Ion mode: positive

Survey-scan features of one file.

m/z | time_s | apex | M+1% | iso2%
572.513 | 971 | 1.5e1 | - | -
927.274 | 971 | 1.2e1 | - | -
590.572 | 971 | 2.7e1 | - | -
574.537 | 971 | 2.4e1 | - | -
676.676 | 971 | 2.1e1 | - | -
564.547 | 972 | 3.8e1 | - | -
595.616 | 972 | 2.0e1 | - | -
217.109 | 972 | 2.0e1 | - | -
583.598 | 972 | 1.6e1 | - | -
642.589 | 972 | 1.4e1 | - | -
165.991 | 972 | 9.4e0 | - | -
606.600 | 973 | 3.0e1 | - | -
591.566 | 973 | 2.0e1 | - | -
300.895 | 973 | 1.2e1 | - | -
509.488 | 973 | 1.2e1 | - | -
611.627 | 973 | 9.8e0 | - | -
149.930 | 973 | 9.1e0 | - | -
621.604 | 973 | 2.4e1 | - | -
241.889 | 973 | 2.2e1 | - | -
596.602 | 973 | 2.1e1 | - | -
536.508 | 973 | 2.0e1 | - | -
140.966 | 973 | 1.5e1 | - | -
527.524 | 973 | 1.1e1 | - | -
663.448 | 973 | 9.1e0 | - | -
406.333 | 974 | 3.1e1 | - | -
540.541 | 974 | 2.7e1 | - | -
635.636 | 974 | 1.7e1 | - | -
105.953 | 974 | 1.0e1 | - | -
594.597 | 974 | 3.8e1 | - | -
549.528 | 974 | 2.5e1 | - | -
526.535 | 974 | 2.0e1 | - | -
569.578 | 974 | 1.7e1 | - | -
149.021 | 974 | 1.0e1 | - | -
500.525 | 974 | 7.1e0 | - | -
109.524 | 974 | 7.1e0 | - | -
630.595 | 975 | 2.1e1 | - | -
539.529 | 975 | 1.5e1 | - | -
149.932 | 975 | 1.1e1 | - | -
928.238 | 975 | 1.0e1 | - | -
612.669 | 975 | 9.4e0 | - | -
622.640 | 975 | 3.0e1 | - | -
510.505 | 975 | 2.5e1 | - | -
650.655 | 975 | 1.8e1 | - | -
245.887 | 975 | 1.6e1 | - | -
579.573 | 975 | 1.6e1 | - | -
551.534 | 975 | 1.4e1 | - | -
101.013 | 975 | 1.2e1 | - | -
589.564 | 975 | 1.2e1 | - | -
533.481 | 975 | 1.2e1 | - | -
742.724 | 975 | 8.1e0 | - | -
236.167 | 975 | 6.3e0 | - | -
580.587 | 976 | 3.6e1 | - | -
646.621 | 976 | 3.0e1 | - | -
576.560 | 976 | 2.6e1 | - | -
546.496 | 976 | 2.1e1 | - | -
556.586 | 976 | 1.8e1 | - | -
494.468 | 976 | 1.5e1 | - | -
606.591 | 976 | 4.0e1 | - | -
620.618 | 976 | 3.6e1 | - | -
548.517 | 976 | 2.4e1 | - | -
520.496 | 976 | 1.4e1 | - | -
554.571 | 977 | 3.4e1 | 34 | -
674.638 | 977 | 1.6e1 | - | -
170.102 | 977 | 1.4e1 | - | -
140.998 | 977 | 3.3e1 | - | -
590.572 | 977 | 2.7e1 | - | -
636.635 | 977 | 2.5e1 | - | -
223.989 | 977 | 2.4e1 | - | -
484.492 | 977 | 2.0e1 | - | -
310.317 | 977 | 1.6e1 | - | -
250.185 | 977 | 1.5e1 | - | -
701.644 | 977 | 1.5e1 | - | -
702.539 | 977 | 6.1e0 | - | -
524.519 | 978 | 2.6e1 | - | -
693.704 | 978 | 1.1e1 | - | -
158.961 | 978 | 1.1e1 | - | -
102.076 | 978 | 2.0e1 | - | -
145.955 | 978 | 1.8e1 | - | -
579.586 | 978 | 1.5e1 | - | -
572.503 | 978 | 1.3e1 | - | -
718.723 | 978 | 1.3e1 | - | -
101.508 | 978 | 8.1e0 | - | -
392.290 | 978 | 7.1e0 | - | -
494.824 | 979 | 1.6e1 | - | -
391.282 | 979 | 1.3e1 | - | -
558.482 | 979 | 9.1e0 | - | -
714.684 | 979 | 7.1e0 | - | -
653.563 | 979 | 5.5e0 | - | -
566.558 | 979 | 3.9e1 | 46 | -
102.127 | 979 | 3.0e1 | - | -
622.628 | 979 | 2.9e1 | - | -
182.198 | 979 | 2.2e1 | - | -
510.499 | 979 | 1.7e1 | - | -
399.305 | 979 | 1.5e1 | - | -
536.524 | 980 | 2.5e1 | - | -
638.667 | 980 | 2.1e1 | - | -
545.483 | 980 | 1.0e1 | - | -
393.301 | 980 | 8.4e0 | - | -
616.583 | 980 | 2.1e1 | - | -
534.490 | 980 | 1.8e1 | - | -
542.561 | 980 | 1.4e1 | - | -
523.519 | 980 | 1.4e1 | - | -
583.612 | 980 | 1.2e1 | - | -
154.989 | 980 | 6.1e0 | - | -
565.547 | 981 | 1.8e1 | - | -
170.991 | 981 | 1.0e1 | - | -
578.572 | 981 | 3.9e1 | - | -
580.586 | 981 | 3.8e1 | - | -
596.596 | 981 | 2.9e1 | - | -
512.525 | 981 | 2.1e1 | - | -
506.460 | 981 | 1.1e1 | - | -
663.460 | 981 | 1.1e1 | - | -
602.573 | 982 | 2.6e1 | - | -
626.541 | 982 | 1.1e1 | - | -
518.460 | 982 | 9.1e0 | - | -
689.650 | 982 | 6.1e0 | - | -
610.628 | 982 | 2.1e1 | - | -
617.599 | 982 | 1.5e1 | - | -
111.523 | 983 | 1.7e1 | - | -
644.613 | 983 | 1.6e1 | - | -
157.082 | 983 | 6.4e0 | - | -
596.606 | 983 | 2.5e1 | - | -
563.520 | 983 | 1.4e1 | - | -
113.965 | 983 | 1.3e1 | - | -
451.780 | 983 | 6.1e0 | - | -
582.593 | 984 | 2.7e1 | - | -
241.890 | 984 | 1.8e1 | - | -
577.559 | 984 | 1.5e1 | - | -
589.547 | 984 | 1.6e1 | - | -
688.679 | 984 | 1.4e1 | - | -
528.555 | 984 | 1.2e1 | - | -
336.316 | 984 | 1.1e1 | - | -
422.387 | 984 | 5.1e0 | - | -
618.597 | 985 | 3.2e1 | - | -
604.583 | 985 | 3.0e1 | 46 | -
690.701 | 985 | 1.4e1 | - | -
173.084 | 985 | 9.1e0 | - | -
590.559 | 985 | 2.9e1 | - | -
564.547 | 985 | 2.4e1 | - | -
186.980 | 985 | 2.4e1 | - | -
624.647 | 985 | 2.3e1 | - | -
562.538 | 985 | 2.3e1 | - | -
124.087 | 985 | 1.5e1 | - | -
570.583 | 985 | 1.2e1 | - | -
612.638 | 985 | 9.1e0 | - | -
101.509 | 985 | 7.1e0 | - | -
700.696 | 985 | 6.4e0 | - | -
659.320 | 985 | 6.4e0 | - | -
273.171 | 986 | 2.5e1 | - | -
927.231 | 986 | 9.4e0 | - | -
497.335 | 986 | 6.1e0 | - | -
143.959 | 986 | 3.6e1 | - | -
594.605 | 986 | 3.5e1 | - | -
630.612 | 986 | 1.7e1 | - | -
638.660 | 986 | 1.4e1 | - | -
170.987 | 986 | 1.0e1 | - | -
632.616 | 987 | 2.9e1 | - | -
182.193 | 987 | 2.5e1 | - | -
581.587 | 987 | 2.0e1 | - | -
642.586 | 987 | 1.8e1 | - | -
716.203 | 987 | 5.1e0 | - | -
564.558 | 987 | 3.4e1 | - | -
406.328 | 987 | 3.2e1 | - | -
608.608 | 987 | 2.5e1 | - | -
596.615 | 988 | 2.5e1 | - | -
112.090 | 988 | 2.1e1 | - | -
563.557 | 988 | 1.7e1 | - | -
644.600 | 988 | 1.6e1 | - | -
506.471 | 988 | 1.5e1 | - | -
498.500 | 988 | 1.3e1 | - | -
494.473 | 988 | 9.1e0 | - | -
158.963 | 988 | 8.9e0 | - | -
604.575 | 988 | 2.9e1 | - | -
223.993 | 988 | 2.4e1 | - | -
554.561 | 988 | 2.0e1 | - | -
508.495 | 988 | 1.8e1 | - | -
105.954 | 988 | 1.7e1 | - | -
619.425 | 988 | 1.5e1 | - | -
560.514 | 988 | 1.4e1 | - | -
391.281 | 988 | 1.3e1 | - | -
113.018 | 988 | 9.9e0 | - | -
157.086 | 988 | 8.6e0 | - | -
100.510 | 989 | 3.0e1 | - | -
536.517 | 989 | 2.5e1 | - | -
453.791 | 989 | 1.7e1 | - | -
215.126 | 989 | 1.5e1 | - | -
136.024 | 989 | 1.2e1 | - | -
520.487 | 989 | 1.2e1 | - | -
541.551 | 989 | 1.0e1 | - | -
627.558 | 989 | 5.1e0 | - | -
146.984 | 989 | 3.8e1 | - | -
638.210 | 989 | 1.5e1 | - | -
615.553 | 989 | 9.1e0 | - | -
574.531 | 990 | 1.6e1 | - | -
578.559 | 990 | 3.2e1 | - | -
149.931 | 990 | 1.1e1 | - | -
580.572 | 991 | 2.8e1 | - | -
590.573 | 991 | 2.6e1 | - | -
638.655 | 991 | 1.5e1 | - | -
103.958 | 991 | 3.5e1 | - | -
